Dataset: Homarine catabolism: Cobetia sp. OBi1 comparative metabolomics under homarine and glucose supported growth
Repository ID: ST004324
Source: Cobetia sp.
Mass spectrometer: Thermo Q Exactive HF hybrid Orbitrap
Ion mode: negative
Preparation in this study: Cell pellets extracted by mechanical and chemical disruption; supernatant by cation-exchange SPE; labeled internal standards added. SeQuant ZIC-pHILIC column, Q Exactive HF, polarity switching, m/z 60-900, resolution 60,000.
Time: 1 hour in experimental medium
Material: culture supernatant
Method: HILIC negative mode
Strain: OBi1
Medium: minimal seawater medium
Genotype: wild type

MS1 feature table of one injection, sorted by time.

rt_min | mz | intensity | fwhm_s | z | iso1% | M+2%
21.28 | 219.089 | 9.2e4 | 16 | - | - | -
21.28 | 203.057 | 8.5e4 | 17 | - | - | -
21.28 | 190.062 | 7.6e4 | 24 | - | - | -
21.28 | 160.909 | 6.7e4 | 17 | - | - | -
21.29 | 284.268 | 6.5e4 | 9 | - | - | -
21.29 | 99.055 | 5.7e4 | 8 | - | - | -
21.31 | 196.063 | 1.3e5 | 28 | - | - | -
21.31 | 255.100 | 1.0e5 | 18 | - | - | -
21.31 | 204.913 | 6.5e4 | 16 | - | - | -
21.31 | 135.035 | 6.0e4 | 5 | - | - | -
21.31 | 229.084 | 5.8e4 | 16 | - | - | -
21.34 | 238.095 | 8.6e4 | 14 | - | - | -
21.34 | 75.993 | 8.1e4 | 44 | - | - | -
21.34 | 211.074 | 6.0e4 | 8 | - | - | -
21.36 | 154.947 | 7.5e4 | 27 | - | - | -
21.36 | 125.071 | 5.9e4 | 6 | - | - | -
21.39 | 157.011 | 1.2e5 | 10 | - | - | -
21.39 | 154.959 | 6.1e4 | 15 | - | - | -
21.40 | 131.044 | 6.7e4 | 7 | - | - | -
21.40 | 124.028 | 6.6e4 | 8 | - | - | -
21.42 | 194.952 | 5.9e4 | 11 | - | - | -
21.43 | 149.054 | 1.2e5 | 25 | - | - | -
21.43 | 118.941 | 6.6e4 | 15 | - | - | -
21.45 | 203.057 | 8.4e4 | 11 | - | - | -
21.45 | 137.054 | 7.4e4 | 13 | - | - | -
21.45 | 283.630 | 6.8e4 | 54 | - | - | -
21.48 | 212.133 | 7.5e4 | 8 | - | - | -
21.48 | 172.976 | 7.3e4 | 9 | - | - | -
21.48 | 115.003 | 5.9e4 | 38 | - | - | -
21.50 | 121.040 | 4.1e5 | 29 | - | - | -
21.50 | 93.045 | 6.0e4 | 7 | - | - | -
21.50 | 155.036 | 5.2e4 | 8 | - | - | -
21.51 | 244.084 | 5.7e4 | 6 | - | - | -
21.53 | 256.237 | 9.3e4 | 69 | - | - | -
21.56 | 139.937 | 5.8e4 | 7 | - | - | -
21.59 | 238.949 | 5.3e4 | 8 | - | - | -
21.61 | 146.024 | 7.0e4 | 9 | - | - | -
21.61 | 228.051 | 6.4e4 | 14 | - | - | -
21.61 | 206.163 | 5.5e4 | 6 | - | - | -
21.62 | 137.046 | 1.7e5 | 23 | - | - | -
21.62 | 104.024 | 1.3e5 | 7 | - | - | -
21.62 | 61.036 | 9.2e4 | 5 | - | - | -
21.62 | 112.014 | 6.6e4 | 19 | - | - | -
21.62 | 235.122 | 5.4e4 | 12 | - | - | -
21.64 | 125.035 | 4.9e5 | 28 | - | - | -
21.64 | 76.987 | 3.1e5 | 12 | - | - | -
21.64 | 76.003 | 2.6e5 | 9 | - | - | -
21.64 | 94.004 | 2.3e5 | 11 | - | - | -
21.64 | 129.030 | 1.8e5 | 40 | - | - | -
21.64 | 119.061 | 1.2e5 | 20 | - | - | -
21.64 | 241.085 | 1.1e5 | 22 | - | - | -
21.64 | 85.040 | 1.1e5 | 74 | - | - | -
21.64 | 99.055 | 9.3e4 | 8 | - | - | -
21.64 | 123.030 | 8.9e4 | 23 | - | - | -
21.64 | 97.003 | 8.7e4 | 9 | - | - | -
21.64 | 164.065 | 7.9e4 | 26 | - | - | -
21.64 | 93.019 | 6.6e4 | 7 | - | - | -
21.67 | 96.019 | 6.9e4 | 14 | - | - | -
21.67 | 237.125 | 6.7e4 | 7 | - | - | -
21.67 | 312.902 | 6.4e4 | 8 | - | - | -
21.67 | 124.003 | 6.0e4 | 22 | - | - | -
21.69 | 154.062 | 2.0e5 | 9 | - | - | -
21.69 | 61.017 | 1.2e5 | 11 | - | - | -
21.69 | 217.073 | 1.2e5 | 22 | - | - | -
21.69 | 136.014 | 1.1e5 | 15 | - | - | -
21.69 | 211.074 | 1.0e5 | 24 | - | - | -
21.69 | 199.074 | 7.7e4 | 18 | - | - | -
21.69 | 112.051 | 7.7e4 | 9 | - | - | -
21.69 | 198.023 | 7.5e4 | 35 | - | - | -
21.70 | 113.035 | 3.6e5 | 28 | - | - | -
21.70 | 191.057 | 2.0e5 | 20 | - | - | -
21.70 | 96.056 | 1.9e5 | 23 | - | - | -
21.70 | 112.039 | 1.4e5 | 32 | - | - | -
21.70 | 243.100 | 1.3e5 | 15 | - | - | -
21.70 | 212.877 | 1.1e5 | 11 | - | - | -
21.70 | 135.039 | 1.1e5 | 11 | - | - | -
21.70 | 227.113 | 1.0e5 | 18 | - | - | -
21.70 | 141.066 | 9.8e4 | 18 | - | - | -
21.70 | 220.084 | 8.3e4 | 7 | - | - | -
21.70 | 239.105 | 7.9e4 | 16 | - | - | -
21.72 | 94.029 | 2.8e5 | 38 | - | - | -
21.72 | 96.008 | 2.6e5 | 15 | - | - | -
21.72 | 120.019 | 2.1e5 | 38 | - | - | -
21.72 | 117.019 | 1.6e5 | 20 | - | - | -
21.72 | 159.031 | 1.3e5 | 11 | - | - | -
21.72 | 158.072 | 1.2e5 | 15 | - | - | -
21.72 | 156.041 | 1.1e5 | 20 | - | - | -
21.72 | 218.105 | 9.4e4 | 9 | - | - | -
21.72 | 214.934 | 9.3e4 | 7 | - | - | -
21.72 | 88.039 | 7.8e4 | 13 | - | - | -
21.72 | 148.062 | 7.7e4 | 9 | - | - | -
21.72 | 122.072 | 7.4e4 | 15 | - | - | -
21.72 | 112.003 | 6.9e4 | 20 | - | - | -
21.72 | 259.095 | 6.3e4 | 8 | - | - | -
21.73 | 122.024 | 1.6e5 | 58 | - | - | -
21.73 | 242.105 | 8.0e4 | 15 | - | - | -
21.73 | 102.055 | 7.9e4 | 19 | - | - | -
21.73 | 112.985 | 7.8e4 | 24 | - | - | -
21.73 | 244.905 | 7.3e4 | 10 | - | - | -
21.73 | 108.045 | 6.7e4 | 27 | - | - | -
